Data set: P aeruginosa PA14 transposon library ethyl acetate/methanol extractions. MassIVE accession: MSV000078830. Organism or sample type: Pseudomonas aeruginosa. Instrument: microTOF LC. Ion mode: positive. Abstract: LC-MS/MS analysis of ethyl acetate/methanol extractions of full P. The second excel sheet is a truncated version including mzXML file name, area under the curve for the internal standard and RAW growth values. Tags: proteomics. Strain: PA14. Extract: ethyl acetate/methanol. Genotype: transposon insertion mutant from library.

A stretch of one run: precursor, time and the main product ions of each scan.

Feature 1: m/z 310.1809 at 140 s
small peaks, up to 15%	84.080,129.103,181.101,211.143,71.072
mid-size peaks, 15 to 50%	70.068,120.083,226.158,130.091,300.165,104.052
big peaks, over 50%	244.165,217.136,147.113

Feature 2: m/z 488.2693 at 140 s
small peaks, up to 15%	261.123,136.078,147.078,342.187,211.148,167.113
mid-size peaks, 15 to 50%	120.085,245.130,183.146,279.135,227.103
big peaks, over 50%	244.130,217.135,341.183

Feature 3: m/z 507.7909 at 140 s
mid-size peaks, 15 to 50%	392.164,237.112,266.130,363.180,314.171,227.109,346.156,218.124,474.218,328.169,364.181,110.073
big peaks, over 50%	217.117,181.096

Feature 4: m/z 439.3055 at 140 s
small peaks, up to 15%	116.073,212.156,70.070,385.153,324.231,184.085,230.153,115.088
mid-size peaks, 15 to 50%	229.154,213.120,327.210
big peaks, over 50%	211.145,183.152,326.207

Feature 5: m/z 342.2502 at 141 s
small peaks, up to 15%	230.157,183.150,102.057,190.039,196.061,197.133,208.092,236.091,314.658,247.147,266.157,245.147,98.060
big peaks, over 50%	229.157

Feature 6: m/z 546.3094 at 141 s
small peaks, up to 15%	234.135,116.073,171.111,229.162,245.119,262.131,170.059,155.085
mid-size peaks, 15 to 50%	279.137,136.075,143.117,268.169
big peaks, over 50%	233.130,261.126

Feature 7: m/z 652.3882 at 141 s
small peaks, up to 15%	226.121,229.159,322.187,198.128,70.068,436.252,321.195
mid-size peaks, 15 to 50%	217.124,315.175,208.112,339.201,391.231,276.172
big peaks, over 50%	314.172

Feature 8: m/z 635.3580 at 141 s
small peaks, up to 15%	244.125,296.161,218.121,316.164,209.092,126.052,294.181,211.144,199.106,167.121
mid-size peaks, 15 to 50%	217.119,341.186,315.178
big peaks, over 50%	314.173

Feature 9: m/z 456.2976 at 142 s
small peaks, up to 15%	215.139
mid-size peaks, 15 to 50%	197.130,198.121,169.135,340.187,263.138,214.158,360.184,227.116
big peaks, over 50%	357.213,226.122,242.149,243.137,260.162

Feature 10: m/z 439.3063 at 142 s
small peaks, up to 15%	98.062,230.158,116.073,86.096,395.149,404.286,212.148,231.161
mid-size peaks, 15 to 50%	184.154,213.122
big peaks, over 50%	229.157,183.151,211.146,326.210

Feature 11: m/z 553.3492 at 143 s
small peaks, up to 15%	244.134,343.196,309.143,211.147,440.251,167.079,245.123,326.188,230.133,213.113
mid-size peaks, 15 to 50%	212.102,325.190,183.149
big peaks, over 50%	229.156

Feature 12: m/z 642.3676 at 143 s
small peaks, up to 15%	213.087,455.211,171.116,473.241,115.088,387.184,229.129,281.117
mid-size peaks, 15 to 50%	472.239,227.119,198.125,357.176,355.158
big peaks, over 50%	226.120

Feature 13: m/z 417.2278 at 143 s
small peaks, up to 15%	128.089,263.138,218.141,377.171,308.168,233.098,413.190,223.159
mid-size peaks, 15 to 50%	156.088,216.125,217.136,202.115
big peaks, over 50%	155.082,127.089

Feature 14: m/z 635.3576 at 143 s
small peaks, up to 15%	244.134,229.157,181.096,218.124,315.181,183.153,427.254,419.230,391.230,392.165
mid-size peaks, 15 to 50%	217.120,341.186,296.154
big peaks, over 50%	314.172

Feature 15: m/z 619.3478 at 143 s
small peaks, up to 15%	217.130,203.102,201.107,358.162,377.170,227.150,126.052
mid-size peaks, 15 to 50%	391.232,376.168,229.108,619.343,226.152,245.138
big peaks, over 50%	244.167

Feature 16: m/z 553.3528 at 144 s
small peaks, up to 15%	326.182,184.110,195.080,183.149,343.198,211.144,264.126,267.132
mid-size peaks, 15 to 50%	212.106,440.251,325.188,309.148,230.155
big peaks, over 50%	229.156

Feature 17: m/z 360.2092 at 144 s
small peaks, up to 15%	215.143,116.072,214.121
mid-size peaks, 15 to 50%	86.098,217.140,230.161,183.142,201.120,120.080,104.057,166.084,212.096,263.142
big peaks, over 50%	229.154

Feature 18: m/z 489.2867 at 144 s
small peaks, up to 15%	374.209,86.098,137.082
mid-size peaks, 15 to 50%	279.135,245.127,376.187,116.071,263.136,229.114
big peaks, over 50%	233.129,211.144,183.151,136.075,261.124

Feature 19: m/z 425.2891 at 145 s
small peaks, up to 15%	70.067,215.142,86.099,116.070,212.151,312.193,310.213,229.159,185.155,282.223
mid-size peaks, 15 to 50%	183.151,197.130
big peaks, over 50%	211.145,169.136

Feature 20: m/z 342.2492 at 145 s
small peaks, up to 15%	230.164,211.087,164.086,183.143,233.132,207.155,86.098,161.103,265.098,125.031,205.078,243.105
mid-size peaks, 15 to 50%	120.085
big peaks, over 50%	229.154

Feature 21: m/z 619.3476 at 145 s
small peaks, up to 15%	104.053,488.290,229.099,147.113,201.109,217.136,391.235,226.155,358.162,120.082,462.739
mid-size peaks, 15 to 50%	376.167,245.165
big peaks, over 50%	244.167

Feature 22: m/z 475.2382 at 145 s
small peaks, up to 15%	104.058,159.099,230.155,231.161,183.145,70.068,247.077,213.115,314.658,153.067,126.056
mid-size peaks, 15 to 50%	219.080,171.079
big peaks, over 50%	229.156

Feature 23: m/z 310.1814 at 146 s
small peaks, up to 15%	124.078,129.099,226.159,112.079,300.178
mid-size peaks, 15 to 50%	147.113,84.083,130.089,70.067,104.057,120.086,245.163
big peaks, over 50%	244.168,217.136

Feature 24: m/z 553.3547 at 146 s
small peaks, up to 15%	183.151,343.197,230.158,326.176,184.108,195.076,167.082,267.136
mid-size peaks, 15 to 50%	212.104,309.147,440.252,325.189,211.144
big peaks, over 50%	229.155

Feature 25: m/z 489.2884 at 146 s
small peaks, up to 15%	234.128,374.207,245.133,70.069,229.149
mid-size peaks, 15 to 50%	183.149,279.134,136.076,376.184,263.140,116.073
big peaks, over 50%	233.129,211.145,261.124

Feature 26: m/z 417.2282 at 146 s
small peaks, up to 15%	120.082,274.162,217.137,263.136,71.069,156.084,302.149,229.153,245.126,116.072,278.207
mid-size peaks, 15 to 50%	127.088,70.069
big peaks, over 50%	155.083

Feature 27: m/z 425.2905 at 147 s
small peaks, up to 15%	310.213,86.099,116.073,212.148,184.150,289.008,299.700
mid-size peaks, 15 to 50%	197.128,312.185,215.137,198.129
big peaks, over 50%	211.148,169.136,183.149

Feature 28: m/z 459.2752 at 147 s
small peaks, up to 15%	361.197,264.141,197.133,229.155,348.197,195.116,245.135,247.119,242.152,252.091,288.789
mid-size peaks, 15 to 50%	360.192,169.135
big peaks, over 50%	263.139

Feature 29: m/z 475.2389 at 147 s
small peaks, up to 15%	247.070,235.142,313.144,246.142,263.146,183.152,199.108,213.113,269.139,300.705
mid-size peaks, 15 to 50%	219.080,171.080,159.088
big peaks, over 50%	229.154

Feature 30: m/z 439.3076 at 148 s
small peaks, up to 15%	327.213,230.158,70.067,212.146,86.098,184.153,116.074,98.060,126.059,308.212
mid-size peaks, 15 to 50%	211.146
big peaks, over 50%	229.156,326.209,183.151

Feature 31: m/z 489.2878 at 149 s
small peaks, up to 15%	246.131,217.136,116.073,376.180,70.067,234.130
mid-size peaks, 15 to 50%	233.130,211.146,261.128,279.131,263.137,136.077,183.150
big peaks, over 50%	245.130

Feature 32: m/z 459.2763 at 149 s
small peaks, up to 15%	197.130,264.141,361.195,70.067,195.115,98.062,167.121,265.147,126.058,245.128,72.082
mid-size peaks, 15 to 50%	169.134
big peaks, over 50%	263.141,360.192

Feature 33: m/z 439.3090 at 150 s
small peaks, up to 15%	70.066,98.059,230.159,184.153,195.112,212.146,126.056,116.073
mid-size peaks, 15 to 50%	211.145,86.098,327.210
big peaks, over 50%	229.155,326.208,183.150

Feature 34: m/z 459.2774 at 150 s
small peaks, up to 15%	361.195,197.132,264.147,98.061,70.068,195.110,348.187,198.133,126.057,167.119,170.136
mid-size peaks, 15 to 50%	169.136
big peaks, over 50%	263.139,360.192

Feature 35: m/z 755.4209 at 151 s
small peaks, up to 15%	326.175,226.119,167.084,482.223,527.251
mid-size peaks, 15 to 50%	343.196,309.144,441.250,423.225,195.075,316.145
big peaks, over 50%	212.104,440.249,229.155

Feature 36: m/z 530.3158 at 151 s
small peaks, up to 15%	130.070,195.035,127.087,384.240,341.176,98.060
mid-size peaks, 15 to 50%	286.174,155.084,383.234,246.126,230.153,217.139,284.132
big peaks, over 50%	229.156

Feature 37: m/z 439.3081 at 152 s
small peaks, up to 15%	70.067,327.213,230.160,86.099,98.061,126.057,212.151,116.071,184.157,195.112
big peaks, over 50%	229.156,326.210,183.150,211.146

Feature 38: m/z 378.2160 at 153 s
mid-size peaks, 15 to 50%	70.069,300.121,195.080,309.146,175.071,239.146,201.124
big peaks, over 50%	229.154,167.082,212.106,157.062,203.066,86.097,184.108

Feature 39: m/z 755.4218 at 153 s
small peaks, up to 15%	184.109,316.150,86.098,230.159,309.149,343.198,527.245,413.206,326.175,325.183
mid-size peaks, 15 to 50%	441.253
big peaks, over 50%	229.156,212.103,440.251

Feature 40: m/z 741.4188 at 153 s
small peaks, up to 15%	497.271,513.294
mid-size peaks, 15 to 50%	484.292,365.221,337.221,183.152,155.081,302.147,240.170,245.128,252.133,217.135
big peaks, over 50%	230.114,512.289

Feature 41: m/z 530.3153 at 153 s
small peaks, up to 15%	302.148,217.132,245.127,284.137,230.160,383.226,70.067,254.099,195.116,270.146
mid-size peaks, 15 to 50%	155.082,127.090,286.182
big peaks, over 50%	229.158

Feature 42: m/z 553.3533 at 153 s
small peaks, up to 15%	197.124,167.088,483.521,209.086,244.120
mid-size peaks, 15 to 50%	211.138,343.202,230.157,327.207,200.137,195.076,212.097
big peaks, over 50%	326.208,229.153

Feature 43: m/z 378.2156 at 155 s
small peaks, up to 15%	354.167
mid-size peaks, 15 to 50%	157.059,212.103,239.143,86.100,203.066,309.147,184.111,175.072,292.124,150.054,195.077,70.065
big peaks, over 50%	229.156

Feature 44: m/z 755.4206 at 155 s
small peaks, up to 15%	230.158,527.249,316.150,343.199,213.107,184.113,86.099,413.198,326.183,288.158
mid-size peaks, 15 to 50%	441.251
big peaks, over 50%	229.155,212.104,440.249

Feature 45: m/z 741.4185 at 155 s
mid-size peaks, 15 to 50%	183.150,155.084,302.143,594.326,513.288,252.135,338.224,211.145,229.152
big peaks, over 50%	230.114,484.289,512.285,365.219,337.220

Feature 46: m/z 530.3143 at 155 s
small peaks, up to 15%	230.155,274.149,286.168,287.177,302.153,400.191,120.078,284.143,70.066,245.130
mid-size peaks, 15 to 50%	383.231,155.084,127.089
big peaks, over 50%	229.156

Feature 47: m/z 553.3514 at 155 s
small peaks, up to 15%	325.197,211.141,247.126,185.089,264.133,213.103,228.131,439.189,212.106
mid-size peaks, 15 to 50%	327.206,200.139,230.163
big peaks, over 50%	326.206,229.156

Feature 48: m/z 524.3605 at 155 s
small peaks, up to 15%	185.167,183.155,312.198,234.133,229.162,246.126
mid-size peaks, 15 to 50%	310.211,198.130,211.144,213.163,86.099,120.078
big peaks, over 50%	197.127,169.133

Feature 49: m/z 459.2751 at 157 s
small peaks, up to 15%	264.146,364.222,120.077,98.063,126.062,70.067,233.125,170.134,251.146
mid-size peaks, 15 to 50%	197.126,169.133,361.196
big peaks, over 50%	263.141,360.191

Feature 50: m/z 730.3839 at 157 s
small peaks, up to 15%	245.162,147.115,488.288,226.155,130.084,167.084,312.136,70.065,227.143,341.141,459.202
mid-size peaks, 15 to 50%	217.132,340.135
big peaks, over 50%	244.166

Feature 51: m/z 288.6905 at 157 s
small peaks, up to 15%	206.131
mid-size peaks, 15 to 50%	70.064,83.062,251.154,86.096,155.093,141.983,188.092,166.060,179.131,225.163
big peaks, over 50%	110.073,178.133,223.155

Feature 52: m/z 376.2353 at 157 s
small peaks, up to 15%	230.153,70.067,174.072,132.099,133.082,217.248,263.141,300.131,231.074,259.113,192.083,217.144
mid-size peaks, 15 to 50%	120.079
big peaks, over 50%	229.158

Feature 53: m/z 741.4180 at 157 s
mid-size peaks, 15 to 50%	155.082,217.135,245.132,252.135,484.294,183.147,302.157,229.154,285.195,120.085
big peaks, over 50%	230.113,512.287,337.227,365.218

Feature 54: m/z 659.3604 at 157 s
small peaks, up to 15%	345.190,413.220,245.129,229.119,211.146,120.083,326.178,588.320
mid-size peaks, 15 to 50%	169.095,227.102,316.166,141.104,491.254
big peaks, over 50%	344.182

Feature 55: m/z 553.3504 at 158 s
small peaks, up to 15%	200.139,211.140,325.179,439.288,432.085,255.127,155.120,295.128,194.093,493.807
mid-size peaks, 15 to 50%	327.209,183.153
big peaks, over 50%	229.154,326.209

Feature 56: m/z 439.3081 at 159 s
small peaks, up to 15%	229.156,326.208,86.099,70.067,116.072,212.149,184.154,98.062,324.231,167.152,126.059,327.214
big peaks, over 50%	211.146,183.150

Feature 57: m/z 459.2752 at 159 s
small peaks, up to 15%	197.130,361.205,72.083,70.068,195.116,198.134,98.063,126.058,251.144,364.221
mid-size peaks, 15 to 50%	169.136,264.142
big peaks, over 50%	263.142,360.193

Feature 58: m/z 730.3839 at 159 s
small peaks, up to 15%	488.288,147.116,245.167,129.103,489.293,227.159,70.068,391.233,218.139,257.093
mid-size peaks, 15 to 50%	217.134,226.156,340.136
big peaks, over 50%	244.168

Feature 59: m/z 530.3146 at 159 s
small peaks, up to 15%	120.083,70.067,302.151,384.235,284.149,218.143
mid-size peaks, 15 to 50%	155.083,286.180,217.134,383.230,127.088,230.160,245.131
big peaks, over 50%	229.157

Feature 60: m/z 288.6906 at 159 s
small peaks, up to 15%	86.100,179.138,70.064,234.146,181.114,206.135,80.046,83.058,269.057
mid-size peaks, 15 to 50%	251.151,116.075
big peaks, over 50%	223.158,110.073,178.135

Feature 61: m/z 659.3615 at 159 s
small peaks, up to 15%	217.134,229.123,491.251,316.168,245.128,247.129,360.191,70.068
mid-size peaks, 15 to 50%	169.098,227.105,199.110,345.186,141.103
big peaks, over 50%	344.184

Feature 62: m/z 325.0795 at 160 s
small peaks, up to 15%	303.309,202.110,192.034,173.045,187.090,194.076,288.173,185.159,212.086
mid-size peaks, 15 to 50%	146.031,172.048,120.046,180.048
big peaks, over 50%	190.033

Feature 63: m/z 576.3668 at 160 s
small peaks, up to 15%	229.148,138.062,252.156,224.159,212.144,433.293,215.133
mid-size peaks, 15 to 50%	110.072,326.212,178.131
big peaks, over 50%	223.157,183.152,251.151,211.146

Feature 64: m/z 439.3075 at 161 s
small peaks, up to 15%	116.072,326.209,86.099,212.150,70.067,184.153,324.232,230.160,126.058,327.217,167.156
mid-size peaks, 15 to 50%	229.156
big peaks, over 50%	211.145,183.151

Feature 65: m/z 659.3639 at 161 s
small peaks, up to 15%	345.185,229.120,491.251,316.165,217.134,326.172,247.131,245.127,120.083
mid-size peaks, 15 to 50%	227.103,199.109,169.099,141.104
big peaks, over 50%	344.183

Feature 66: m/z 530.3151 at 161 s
small peaks, up to 15%	284.138,302.157,120.082,252.142,183.146,245.133,270.145
mid-size peaks, 15 to 50%	155.082,383.227,127.090,286.176,217.132,230.157
big peaks, over 50%	229.155

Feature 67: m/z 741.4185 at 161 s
small peaks, up to 15%	245.132,240.170,513.288,594.327,302.149,120.081
mid-size peaks, 15 to 50%	337.227,484.295,365.220,183.149,155.082,217.134
big peaks, over 50%	230.114,512.284

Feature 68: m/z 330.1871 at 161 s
small peaks, up to 15%	227.104,218.143,316.173
mid-size peaks, 15 to 50%	298.158,120.083,84.047,152.095,245.134,70.068,183.110
big peaks, over 50%	169.098,141.103,217.135,270.166

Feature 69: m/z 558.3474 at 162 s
small peaks, up to 15%	361.198,264.147,199.145,171.153,70.067,195.113,229.151,167.120,362.195,245.132,327.213,342.190
big peaks, over 50%	360.193,263.141

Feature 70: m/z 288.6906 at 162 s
small peaks, up to 15%	116.072,157.044,206.125,87.094,107.062,130.070,179.136
mid-size peaks, 15 to 50%	251.152,224.165,83.062,111.074
big peaks, over 50%	223.157,110.074,178.136

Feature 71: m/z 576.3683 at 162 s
small peaks, up to 15%	212.151,86.098,229.153,206.132,324.225,178.138
mid-size peaks, 15 to 50%	183.150,251.156,110.071,461.285,326.210,252.151
big peaks, over 50%	223.158,211.149

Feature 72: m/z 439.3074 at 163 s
small peaks, up to 15%	86.099,212.150,70.068,184.150,327.209,324.232,167.154,226.157,129.097
mid-size peaks, 15 to 50%	229.153,326.210,116.071
big peaks, over 50%	211.144,183.149

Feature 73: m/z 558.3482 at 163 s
small peaks, up to 15%	264.142,195.115,171.150,126.058,199.145,229.155,217.132,166.091,245.127,70.067,265.147
mid-size peaks, 15 to 50%	361.196
big peaks, over 50%	360.193,263.141

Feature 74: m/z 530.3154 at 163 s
small peaks, up to 15%	230.157,127.090,284.138,302.150,217.138,120.081,274.156,183.152,384.238,218.141
mid-size peaks, 15 to 50%	155.083,383.227,286.176
big peaks, over 50%	229.154

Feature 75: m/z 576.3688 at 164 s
small peaks, up to 15%	116.073,268.168,319.208,111.076
mid-size peaks, 15 to 50%	178.139,110.076,461.280,229.154,212.148
big peaks, over 50%	223.155,251.150,211.144,326.206,183.148

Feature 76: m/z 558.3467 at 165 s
small peaks, up to 15%	264.142,70.068,171.152,199.142,183.150,362.187,126.058,195.114,229.147,197.127,98.064
mid-size peaks, 15 to 50%	361.197
big peaks, over 50%	360.194,263.141

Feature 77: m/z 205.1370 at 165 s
small peaks, up to 15%	176.113,116.052,158.060,186.092,144.052,120.043,154.055,161.072,175.060
mid-size peaks, 15 to 50%	162.061,172.078,203.129,160.077
big peaks, over 50%	159.069

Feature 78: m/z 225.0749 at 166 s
small peaks, up to 15%	197.070,152.052,178.042,153.046,170.059,120.057,127.977,147.063,129.054,172.060
mid-size peaks, 15 to 50%	207.057,180.064,208.055
big peaks, over 50%	179.060

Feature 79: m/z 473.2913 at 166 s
small peaks, up to 15%	218.143,70.070,245.127,360.197,334.056,331.173,115.040,198.128,406.660,276.159,197.079,186.123
mid-size peaks, 15 to 50%	217.134
big peaks, over 50%	229.155

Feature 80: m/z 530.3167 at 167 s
small peaks, up to 15%	286.176,120.084,217.132,245.128,70.067,302.151,284.144,183.149,252.135
mid-size peaks, 15 to 50%	155.082,127.089,383.226,230.158
big peaks, over 50%	229.155

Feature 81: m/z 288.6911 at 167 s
small peaks, up to 15%	116.073,206.129,95.060,94.052,111.076,209.151,221.154,179.137,235.122
mid-size peaks, 15 to 50%	223.157,251.155,70.068
big peaks, over 50%	110.073,178.137

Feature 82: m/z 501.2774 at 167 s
mid-size peaks, 15 to 50%	70.068,183.156,204.139,217.136,337.226,240.176,261.125,400.208,233.129,245.131
big peaks, over 50%	230.114,155.079,229.099,213.091

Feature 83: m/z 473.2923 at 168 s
small peaks, up to 15%	70.067,120.085,230.160,263.150,103.077,333.148,245.135,223.159,272.097,116.068,201.181
mid-size peaks, 15 to 50%	217.134,247.051
big peaks, over 50%	229.156

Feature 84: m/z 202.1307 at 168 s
small peaks, up to 15%	158.068,161.079,118.068,187.098,200.116,122.049,172.085,176.071,130.074,117.066,120.050,175.066
mid-size peaks, 15 to 50%	160.076
big peaks, over 50%	159.069

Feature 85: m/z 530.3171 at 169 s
small peaks, up to 15%	230.160,284.139,302.150,70.067,217.135,120.084,183.149,376.225,156.085,286.177,383.224
mid-size peaks, 15 to 50%	155.083,127.089
big peaks, over 50%	229.157

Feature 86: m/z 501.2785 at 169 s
small peaks, up to 15%	240.171,229.098,329.185,127.086
mid-size peaks, 15 to 50%	213.089,155.081,337.226,217.134,252.138,183.151,261.123,70.067,245.131
big peaks, over 50%	230.115

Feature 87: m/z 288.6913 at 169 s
small peaks, up to 15%	233.152,224.159,149.111,106.063,71.070
mid-size peaks, 15 to 50%	93.045,116.077,95.063,179.130,70.068,251.147
big peaks, over 50%	110.075,223.157,178.136

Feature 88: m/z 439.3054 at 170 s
small peaks, up to 15%	226.162,167.154,327.217,70.068,436.216,98.060,126.056,257.167,228.177
mid-size peaks, 15 to 50%	183.148,211.145,230.157
big peaks, over 50%	229.154,326.212

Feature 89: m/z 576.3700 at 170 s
small peaks, up to 15%	252.156,229.153,116.075,230.106,110.071,224.151,396.151
mid-size peaks, 15 to 50%	211.144,251.151,183.149,326.208,178.134,212.104
big peaks, over 50%	223.157

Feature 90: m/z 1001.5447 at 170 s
mid-size peaks, 15 to 50%	183.152,261.124,233.130,252.137,155.083,484.294,338.222,577.304,240.173,595.325
big peaks, over 50%	365.218,337.229,594.327,230.114

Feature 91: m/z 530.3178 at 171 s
small peaks, up to 15%	230.160,284.141,302.152,70.068,120.083,274.157,217.136,376.221,156.087,183.150,245.131
mid-size peaks, 15 to 50%	155.083,127.090
big peaks, over 50%	229.158
